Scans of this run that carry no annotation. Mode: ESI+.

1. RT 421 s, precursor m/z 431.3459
++++ [60-100%] at m/z 151.0746.
+++ [25-60%] at m/z 191.1063.
++ [5-25%] at m/z 152.0768, 177.0899, 192.1085, 205.1215, 255.2111, 273.2207.
+ [0-5%] at m/z 149.0950.

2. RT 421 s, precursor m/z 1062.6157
++++ [60-100%] at m/z 173.0788, 524.3743, 546.3522.
+++ [25-60%] at m/z 86.0944, 131.0718, 185.0783, 213.1087, 435.8072, 439.3151, 451.2819, 472.3484, 487.2954, 523.2769, 546.3987, 578.2734, 619.2780, 645.3004, 822.4338.

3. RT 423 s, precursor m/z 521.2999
++++ [60-100%] at m/z 184.0724.
++ [5-25%] at m/z 104.1063, 222.0592.
+ [0-5%] at m/z 124.9990.

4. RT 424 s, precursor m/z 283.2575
++++ [60-100%] at m/z 107.0843, 121.0992, 135.1159.
+++ [25-60%] at m/z 93.0683, 95.0833, 97.0637, 97.0992, 109.1002, 111.0799, 149.1318.
++ [5-25%] at m/z 81.0675, 91.0532, 123.1137, 125.0944, 139.1108, 163.1463, 177.1632, 247.2434.

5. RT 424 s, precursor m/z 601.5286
++++ [60-100%] at m/z 247.2415, 265.2522, 283.2625.
++ [5-25%] at m/z 135.1156, 139.1106, 149.1314, 153.1267, 163.1475, 167.1423, 177.1631, 181.1580, 191.1788, 195.1739, 209.1894, 213.1842, 248.2451, 266.2556, 284.2662.

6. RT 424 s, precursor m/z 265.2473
++++ [60-100%] at m/z 95.0837, 107.0841, 109.0991, 135.1156.
+++ [25-60%] at m/z 81.0688, 93.0680, 97.0627, 121.0985, 149.1333, 163.1475.
++ [5-25%] at m/z 91.0537, 97.0987, 105.0685, 123.1197, 125.0976, 177.1627, 191.1837, 247.2410.

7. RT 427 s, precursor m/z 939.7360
++++ [60-100%] at m/z 639.4867.
+++ [25-60%] at m/z 357.2307, 640.4903.
++ [5-25%] at m/z 339.2202, 358.2343, 375.2413, 641.4927.

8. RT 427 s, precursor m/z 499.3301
++++ [60-100%] at m/z 335.2556, 481.3278.
++ [5-25%] at m/z 317.2458, 336.2582, 480.3209, 482.3296.

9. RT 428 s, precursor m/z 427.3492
++++ [60-100%] at m/z 165.0900.
++ [5-25%] at m/z 137.0955, 166.0938, 205.1218, 339.2221.

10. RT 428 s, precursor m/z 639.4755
++++ [60-100%] at m/z 339.2209, 357.2308.
++ [5-25%] at m/z 321.2100, 340.2253, 358.2365, 375.2410, 376.2424.

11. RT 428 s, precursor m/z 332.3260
++++ [60-100%] at m/z 240.2680.
+++ [25-60%] at m/z 91.0534.
++ [5-25%] at m/z 92.0568, 241.2726.

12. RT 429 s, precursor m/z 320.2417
++++ [60-100%] at m/z 95.0854, 149.1333.
+++ [25-60%] at m/z 83.0843, 111.1109, 125.0969, 151.1103, 189.0419, 205.1974, 231.0971, 245.1121, 247.2477, 251.1304, 256.2617.

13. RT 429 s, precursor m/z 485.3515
++++ [60-100%] at m/z 321.2759.
+++ [25-60%] at m/z 189.1633, 322.2822.
++ [5-25%] at m/z 95.0835, 97.0986, 109.1010, 135.1186, 161.1338, 163.1536, 187.0397, 187.0876, 189.1256, 197.1370, 203.1800, 319.2527, 323.2487, 426.3491, 482.3602.

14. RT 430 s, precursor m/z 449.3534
++++ [60-100%] at m/z 151.0751.
+++ [25-60%] at m/z 191.1062.
++ [5-25%] at m/z 123.0774, 152.0789, 177.0902, 192.1086, 205.1208.

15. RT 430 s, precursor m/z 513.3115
++++ [60-100%] at m/z 341.3048.
+++ [25-60%] at m/z 342.3092.
++ [5-25%] at m/z 98.9834, 123.0411, 155.0098, 165.0897, 267.2667, 511.3300.
+ [0-5%] at m/z 151.1502, 173.0225, 199.1040, 209.0791, 287.1587, 497.3575.

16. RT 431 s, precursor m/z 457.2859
++++ [60-100%] at m/z 165.0903.
++ [5-25%] at m/z 137.0934, 166.0966, 321.2820, 339.2223.
+ [0-5%] at m/z 109.1013, 189.1591, 205.1281, 321.2152.

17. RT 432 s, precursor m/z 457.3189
++++ [60-100%] at m/z 165.0905.
++ [5-25%] at m/z 107.0841, 123.0440, 137.0938, 144.1020, 147.1127, 149.0991, 157.1017, 166.0924, 179.1022, 189.1632, 215.1794, 227.1793, 321.2783, 322.2781, 357.2263, 439.2874, 455.2861.

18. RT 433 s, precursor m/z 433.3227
++++ [60-100%] at m/z 161.1322, 289.2155.
+++ [25-60%] at m/z 177.0897, 253.1949, 271.2054.
++ [5-25%] at m/z 105.0698, 133.1000, 137.0585, 147.1144, 149.1345, 150.0674, 159.1161, 162.1348, 178.0927, 179.1039, 201.1651, 272.2088, 290.2192.

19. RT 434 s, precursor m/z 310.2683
++++ [60-100%] at m/z 292.2629.
+++ [25-60%] at m/z 110.0588.
++ [5-25%] at m/z 264.2350, 264.2708, 293.2705.
+ [0-5%] at m/z 96.0419, 109.0493, 236.2021, 258.8649.

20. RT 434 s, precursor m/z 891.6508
++++ [60-100%] at m/z 457.3280.
+++ [25-60%] at m/z 458.3316.
++ [5-25%] at m/z 455.3267, 456.3192.
+ [0-5%] at m/z 459.3480.

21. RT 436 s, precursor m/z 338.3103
++++ [60-100%] at m/z 268.2994.
++ [5-25%] at m/z 269.3023.

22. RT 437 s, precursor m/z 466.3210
++++ [60-100%] at m/z 294.3144.
++ [5-25%] at m/z 155.0093, 165.0902, 295.3177, 312.3268, 313.3274, 392.2915.
+ [0-5%] at m/z 463.3013.

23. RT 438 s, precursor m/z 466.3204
++++ [60-100%] at m/z 294.3150.
++ [5-25%] at m/z 155.0095, 165.0903, 295.3174, 312.3260.
+ [0-5%] at m/z 313.3296, 392.2916, 448.3147.

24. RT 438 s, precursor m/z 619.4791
++++ [60-100%] at m/z 321.2398, 540.0068.
+++ [25-60%] at m/z 477.9908.
++ [5-25%] at m/z 322.2421, 331.9540, 351.9617, 393.9710, 413.9759, 415.9744, 455.9889, 475.9944, 541.0100, 558.0190.
+ [0-5%] at m/z 457.9840.

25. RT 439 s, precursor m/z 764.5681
++++ [60-100%] at m/z 466.3261.
+++ [25-60%] at m/z 294.3145, 312.3241, 467.3283.
++ [5-25%] at m/z 155.0106, 295.3143, 313.3273, 321.1723, 321.2386, 353.1889, 356.2530, 373.2225, 448.3162, 449.3199, 464.9816, 465.3149, 485.3571, 638.4756.

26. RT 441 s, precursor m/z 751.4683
++++ [60-100%] at m/z 321.2388.
+++ [25-60%] at m/z 156.0758, 405.2495, 452.2990, 455.3258, 470.3140, 693.4713.
++ [5-25%] at m/z 95.0499, 127.0767, 168.0319, 239.1127, 327.1523, 407.2927, 426.3191, 485.3553, 505.2814, 507.2749, 731.5057.

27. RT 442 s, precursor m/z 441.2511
++++ [60-100%] at m/z 187.0368.
+++ [25-60%] at m/z 165.0909.
++ [5-25%] at m/z 95.0862, 107.0832, 109.0998, 135.1191, 137.0583, 145.1010, 147.0759, 147.1161, 149.0932, 173.1311, 187.1115, 187.1447, 189.1614, 205.1262, 217.1246, 242.1284.

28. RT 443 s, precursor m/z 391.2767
++++ [60-100%] at m/z 137.0594, 177.0901.
+++ [25-60%] at m/z 191.1061.
++ [5-25%] at m/z 138.0649, 163.0755, 165.0901, 178.0941.
+ [0-5%] at m/z 109.0642, 121.0640, 149.0955, 205.1212.

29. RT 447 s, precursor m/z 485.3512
++++ [60-100%] at m/z 321.2773.
++ [5-25%] at m/z 322.2783.
+ [0-5%] at m/z 165.0902, 187.0728.

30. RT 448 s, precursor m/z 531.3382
++++ [60-100%] at m/z 355.2183, 473.3408, 529.3478.
+++ [25-60%] at m/z 105.0712, 133.0993, 135.1151, 137.1003, 143.0910, 173.1061, 219.0409, 243.1710, 269.0857, 271.1828, 350.2615, 433.2104, 474.3469, 487.3126.

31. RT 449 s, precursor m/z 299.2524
++++ [60-100%] at m/z 95.0837, 107.0832, 109.0992.
+++ [25-60%] at m/z 81.0689, 91.0517, 105.0683, 123.1147, 133.0999, 141.1248, 161.1307.
++ [5-25%] at m/z 93.0668, 96.0869, 97.0995, 121.0999, 137.1339, 147.1168, 183.1733, 235.2402.

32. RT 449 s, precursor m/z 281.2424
++++ [60-100%] at m/z 95.0837, 105.0692, 107.0842, 109.1000.
+++ [25-60%] at m/z 79.0518, 81.0664, 91.0527, 119.0846, 121.0982, 123.1163, 133.1008.
++ [5-25%] at m/z 93.0674, 96.0901, 97.0959, 123.0796, 137.1317, 147.1145, 161.1298.

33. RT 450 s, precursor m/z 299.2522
++++ [60-100%] at m/z 95.0837, 107.0836, 109.0993, 123.1152, 141.1261.
+++ [25-60%] at m/z 79.0522, 81.0689, 91.0523, 105.0683, 119.0837, 121.1007, 133.1003, 147.1163.
++ [5-25%] at m/z 97.1005, 169.1582, 235.2416, 245.2248, 253.2539.

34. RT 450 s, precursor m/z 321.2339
++++ [60-100%] at m/z 165.0880, 193.1195.
+++ [25-60%] at m/z 91.0446, 95.0842, 96.9892, 105.0647, 125.1025, 149.0138, 151.0041, 183.1007, 189.0758, 201.1116, 209.1123, 215.0953, 225.1058, 245.1219, 252.0986, 257.1156.

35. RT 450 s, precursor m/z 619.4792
++++ [60-100%] at m/z 321.2395.
++ [5-25%] at m/z 322.2428.

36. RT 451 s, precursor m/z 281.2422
++++ [60-100%] at m/z 95.0837, 107.0836, 109.0999.
+++ [25-60%] at m/z 81.0674, 91.0516, 93.0690, 105.0675, 119.0840, 121.1005, 123.1163, 133.0997, 147.1172.
++ [5-25%] at m/z 79.0515, 96.0885, 97.0629, 97.1010, 106.0706, 161.1320.

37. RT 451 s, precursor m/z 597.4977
++++ [60-100%] at m/z 299.2575.
+++ [25-60%] at m/z 141.1261, 253.2523, 281.2470.
++ [5-25%] at m/z 123.1154, 235.2415, 245.2258, 263.2366, 282.2503, 300.2608.
+ [0-5%] at m/z 109.0993, 111.1154, 254.2553, 264.2402.

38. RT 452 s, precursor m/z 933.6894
++++ [60-100%] at m/z 635.4554.
+++ [25-60%] at m/z 355.2149, 636.4589.
++ [5-25%] at m/z 337.2047, 373.2261, 637.4612.
+ [0-5%] at m/z 356.2195.

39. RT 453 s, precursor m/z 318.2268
++++ [60-100%] at m/z 95.0834, 109.0992, 123.1145, 141.1245, 165.0914, 217.1142, 219.1222, 231.0915.
+++ [25-60%] at m/z 107.0849, 119.0867, 121.1029, 171.0690, 189.0811, 199.0668, 219.0955, 243.1292, 245.1421, 245.2277.

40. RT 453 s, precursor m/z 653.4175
++++ [60-100%] at m/z 371.1875.
+++ [25-60%] at m/z 215.0567, 373.1878.
++ [5-25%] at m/z 203.0203, 217.0541, 271.0833, 273.0793, 284.0916, 289.0938, 299.1130, 351.1567, 353.1769, 355.1783, 370.1901, 372.1902, 374.1912, 375.1835, 653.4269.

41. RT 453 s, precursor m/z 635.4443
++++ [60-100%] at m/z 355.2160.
+++ [25-60%] at m/z 337.2048.
++ [5-25%] at m/z 356.2177, 373.2252, 374.2266, 635.4479.

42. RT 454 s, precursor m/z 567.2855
++++ [60-100%] at m/z 508.2813, 565.2493.
+++ [25-60%] at m/z 117.0693, 165.0899, 177.0966, 266.2413, 267.1156, 269.1357, 284.2990, 321.2403, 355.2152, 358.2822, 546.3144, 565.3663, 565.3973.
++ [5-25%] at m/z 151.0710, 408.2900, 465.2588.

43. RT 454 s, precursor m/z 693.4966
++++ [60-100%] at m/z 321.2390, 395.2547.
+++ [25-60%] at m/z 396.2593.
++ [5-25%] at m/z 209.0797, 217.0532, 322.2390, 355.2208, 373.1925, 373.2252, 375.1836, 392.2260, 393.2996, 395.3092, 397.2524, 635.4515, 636.4724, 655.4248, 691.3748.

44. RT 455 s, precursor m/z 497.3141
++++ [60-100%] at m/z 155.0093.
+++ [25-60%] at m/z 98.9822.
++ [5-25%] at m/z 173.0206, 229.0462.

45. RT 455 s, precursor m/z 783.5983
++++ [60-100%] at m/z 485.3589.
+++ [25-60%] at m/z 484.3519, 486.3611.
++ [5-25%] at m/z 321.2404.
+ [0-5%] at m/z 321.2751, 487.3660.

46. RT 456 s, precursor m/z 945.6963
++++ [60-100%] at m/z 484.3520, 485.3576.
++ [5-25%] at m/z 486.3610.
+ [0-5%] at m/z 483.3407.

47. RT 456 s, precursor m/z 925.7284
++++ [60-100%] at m/z 165.0901.
++ [5-25%] at m/z 166.0929, 445.3661, 446.3687.
+ [0-5%] at m/z 427.3575.

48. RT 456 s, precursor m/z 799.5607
++++ [60-100%] at m/z 355.2156.
+++ [25-60%] at m/z 373.2250.
++ [5-25%] at m/z 337.2062, 356.2220, 374.2228, 485.3597, 501.3482.
+ [0-5%] at m/z 378.2304.

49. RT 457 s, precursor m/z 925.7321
++++ [60-100%] at m/z 165.0902.
++ [5-25%] at m/z 166.0935, 445.3665.
+ [0-5%] at m/z 427.3575, 446.3727.

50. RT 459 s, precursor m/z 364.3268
++++ [60-100%] at m/z 294.3142.
++ [5-25%] at m/z 295.3185, 336.3405.
+ [0-5%] at m/z 109.0966, 355.2083.

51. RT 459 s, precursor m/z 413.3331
++++ [60-100%] at m/z 177.0900.
+++ [25-60%] at m/z 151.0738, 191.1054.
++ [5-25%] at m/z 165.0896, 178.0964, 189.0944, 203.1051, 231.1360, 355.2163.
+ [0-5%] at m/z 149.0947, 192.1124.

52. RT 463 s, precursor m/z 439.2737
++++ [60-100%] at m/z 165.0902, 439.2800.
+++ [25-60%] at m/z 275.1963.
++ [5-25%] at m/z 135.1121, 137.0566, 145.1033, 149.0960, 149.1303, 203.1794, 205.1209, 215.1730, 217.1912, 337.2047, 397.2698.
+ [0-5%] at m/z 117.0680, 153.1245, 250.0835, 339.2177.

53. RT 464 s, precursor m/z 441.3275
++++ [60-100%] at m/z 165.0902.
++ [5-25%] at m/z 137.0946, 149.1341, 166.0929, 177.1655, 205.1183, 439.2828.
+ [0-5%] at m/z 109.1041, 177.0923, 203.1093, 203.1792, 275.1987.

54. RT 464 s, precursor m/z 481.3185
++++ [60-100%] at m/z 165.0903.
+++ [25-60%] at m/z 321.2752.
++ [5-25%] at m/z 166.0933, 205.1216, 317.2419.
+ [0-5%] at m/z 149.0920.

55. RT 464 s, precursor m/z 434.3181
++++ [60-100%] at m/z 151.0745.
++ [5-25%] at m/z 137.0543, 152.0789, 165.0921, 177.0905, 191.1061, 205.1215, 289.2245, 321.2386, 416.3335, 434.3221.
+ [0-5%] at m/z 121.0964, 135.0791, 149.0571, 177.1272, 192.1160, 204.1387, 255.2119.

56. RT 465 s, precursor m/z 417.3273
++++ [60-100%] at m/z 137.0592.
++ [5-25%] at m/z 138.0611, 165.0902, 177.0913, 191.1065, 205.1170.
+ [0-5%] at m/z 109.0620, 163.0750.

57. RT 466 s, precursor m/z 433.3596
++++ [60-100%] at m/z 151.0743.
++ [5-25%] at m/z 152.0791, 177.0894, 191.1070, 205.1221.

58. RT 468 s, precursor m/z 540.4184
++++ [60-100%] at m/z 340.3203.
+++ [25-60%] at m/z 283.2619, 341.3240.
++ [5-25%] at m/z 102.0899, 123.1153, 284.2662, 366.3374.

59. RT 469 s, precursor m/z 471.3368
++++ [60-100%] at m/z 232.1425, 321.2717.
+++ [25-60%] at m/z 123.0343, 147.1120, 149.0885, 177.1388, 185.0980, 199.1350, 201.1126, 217.1133, 231.1752, 233.1566, 265.9553, 317.2094, 350.2681, 369.2864, 469.2865, 469.3192.

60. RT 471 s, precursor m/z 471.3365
++++ [60-100%] at m/z 321.2754.
+++ [25-60%] at m/z 151.0745, 173.0589.
++ [5-25%] at m/z 107.0525, 121.1041, 133.0982, 201.1629, 213.0866, 217.1076, 225.0380, 226.1582, 243.0534, 253.1629, 261.0657, 267.1086, 322.2715, 371.0869, 469.2980.

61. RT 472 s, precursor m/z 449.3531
++++ [60-100%] at m/z 191.1058.
+++ [25-60%] at m/z 164.0820.
++ [5-25%] at m/z 151.0744, 152.0820, 189.0897, 192.1096, 203.1066.

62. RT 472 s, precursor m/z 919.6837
++++ [60-100%] at m/z 471.3437.
+++ [25-60%] at m/z 472.3482.
++ [5-25%] at m/z 470.3375.
+ [0-5%] at m/z 473.3511.

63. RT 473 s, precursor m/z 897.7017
++++ [60-100%] at m/z 431.3515.
+++ [25-60%] at m/z 432.3548.
++ [5-25%] at m/z 151.0745, 177.0891, 191.1061, 205.1227, 217.1217, 221.1179, 413.3419.
+ [0-5%] at m/z 231.1377, 414.3448, 433.3595.

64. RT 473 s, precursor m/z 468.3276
++++ [60-100%] at m/z 151.0745.
+++ [25-60%] at m/z 321.2786.
++ [5-25%] at m/z 95.0831, 97.1032, 135.0856, 152.0795, 161.1307, 177.0908, 191.1048, 203.1044, 205.1240, 213.0891, 221.1173, 261.1398, 319.1871, 389.0828, 413.3395, 451.2866.

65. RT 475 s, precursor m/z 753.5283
++++ [60-100%] at m/z 592.4346.
+++ [25-60%] at m/z 593.4372.
++ [5-25%] at m/z 165.0900, 594.4398, 610.4496, 611.4520, 717.5211, 718.5269.
+ [0-5%] at m/z 425.3423, 626.4387, 751.5317.

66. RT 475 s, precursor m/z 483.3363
++++ [60-100%] at m/z 483.3433.
+++ [25-60%] at m/z 319.2620.
++ [5-25%] at m/z 320.2608, 321.2674, 481.3629.
+ [0-5%] at m/z 121.0978, 165.0877, 187.0696, 201.1681, 245.1951, 287.2122, 397.2701.

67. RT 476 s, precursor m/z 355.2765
++++ [60-100%] at m/z 95.0835, 109.1009, 119.0828, 121.1025.
+++ [25-60%] at m/z 91.0535, 93.0689, 105.0695, 107.0861, 109.0665, 123.1160, 133.0989, 147.1171, 160.1004, 161.1306, 173.1067, 177.1618, 263.2342, 353.3414.

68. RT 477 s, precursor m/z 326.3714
++++ [60-100%] at m/z 186.2206.
++ [5-25%] at m/z 104.0506, 123.1148, 143.1071, 149.0588, 169.0828, 184.2082, 187.2254, 193.0475, 243.1684.

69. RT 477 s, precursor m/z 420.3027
++++ [60-100%] at m/z 136.0744.
+++ [25-60%] at m/z 165.0540, 182.0787.
++ [5-25%] at m/z 91.0511, 105.0589, 119.0474, 123.0388, 123.1153, 137.0791, 147.0457, 149.0945, 166.0549.
+ [0-5%] at m/z 117.0662, 128.0437, 183.1148, 339.2283.

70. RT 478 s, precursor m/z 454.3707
++++ [60-100%] at m/z 173.1064.
++ [5-25%] at m/z 137.0586, 151.0747, 174.1126, 190.1325.

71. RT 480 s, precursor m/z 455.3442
++++ [60-100%] at m/z 173.1070.
+++ [25-60%] at m/z 201.1639.
++ [5-25%] at m/z 119.0858, 131.0900, 137.1318, 147.1159, 149.1352, 163.1468, 165.0890, 173.1343, 174.1054, 187.1504, 189.1638, 191.1792, 203.1777, 215.1806, 229.1933, 247.1677.

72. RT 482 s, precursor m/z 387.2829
++++ [60-100%] at m/z 191.1065.
++ [5-25%] at m/z 135.1164, 149.0956, 151.0728, 160.0908, 161.0944, 163.1096, 173.0961, 175.1133, 177.0924, 189.1278, 192.1126, 205.1228.
+ [0-5%] at m/z 135.0784, 161.1345, 174.1043, 190.0852, 385.2968.

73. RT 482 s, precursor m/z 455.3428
++++ [60-100%] at m/z 173.1066.
+++ [25-60%] at m/z 187.1436.
++ [5-25%] at m/z 119.0836, 123.1126, 135.1154, 137.0609, 147.1177, 151.0788, 165.0930, 174.1077, 189.1616, 191.1769, 201.1609, 203.1820, 213.1602, 219.1747, 229.1982, 247.1701.

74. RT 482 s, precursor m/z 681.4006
++++ [60-100%] at m/z 217.0815, 256.0599.
+++ [25-60%] at m/z 171.0779, 183.0512, 184.0431, 210.0555, 221.0637, 222.0600, 268.0663, 534.3628, 663.4024.
++ [5-25%] at m/z 151.0726, 218.0824, 257.0657, 269.0634, 445.3176, 447.3296, 508.5076.

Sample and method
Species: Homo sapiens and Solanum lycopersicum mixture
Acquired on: maXis
Preparation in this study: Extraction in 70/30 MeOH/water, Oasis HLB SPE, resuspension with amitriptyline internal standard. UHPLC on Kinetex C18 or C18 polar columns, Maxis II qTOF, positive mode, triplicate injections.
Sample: material: mixture of human serum (NIST SRM 1950), human fecal extracts and tomato seedling extract; extract: 70/30 methanol/water, SPE Oasis HLB; serum percent: 0
Study: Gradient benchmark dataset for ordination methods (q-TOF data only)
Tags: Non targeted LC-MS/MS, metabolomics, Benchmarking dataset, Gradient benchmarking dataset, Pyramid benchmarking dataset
